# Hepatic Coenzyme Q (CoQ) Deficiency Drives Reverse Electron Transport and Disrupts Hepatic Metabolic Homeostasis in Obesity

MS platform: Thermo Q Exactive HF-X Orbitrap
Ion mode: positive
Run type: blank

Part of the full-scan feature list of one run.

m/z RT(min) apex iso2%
259.939 0.90 8.8e3 -
195.173 0.92 1.1e4 -
118.066 0.92 1.1e4 -
468.894 0.92 1.0e4 -
111.922 0.94 1.2e4 -
425.288 0.94 1.1e4 -
227.176 0.94 1.0e4 -
108.081 0.94 9.4e3 -
217.164 0.99 1.4e4 -
223.097 0.99 1.3e4 -
350.897 0.99 1.2e4 -
240.982 0.99 1.2e4 -
338.911 1.01 1.4e4 -
341.229 1.01 1.4e4 -
303.903 1.01 1.3e4 -
380.873 1.01 1.3e4 -
173.992 1.01 1.0e4 -
114.114 1.01 9.8e3 -
147.013 1.01 8.8e3 -
79.019 1.01 8.7e3 -
420.866 1.03 1.6e4 -
83.086 1.03 1.2e4 -
273.921 1.03 1.1e4 -
195.074 1.03 1.1e4 -
684.204 1.12 4.0e4 -
226.180 1.12 3.9e4 -
444.380 1.12 3.8e4 -
228.196 1.12 3.6e4 -
225.061 1.12 3.6e4 -
425.288 1.12 3.1e4 -
338.342 1.12 2.8e4 -
408.309 1.12 2.5e4 -
251.047 1.12 2.5e4 -
999.290 1.12 1.6e4 -
251.000 1.15 3.8e4 -
315.093 1.15 3.2e4 -
113.097 1.15 2.4e4 -
267.172 1.15 2.1e4 -
275.258 1.15 1.9e4 -
164.991 1.15 1.5e4 -
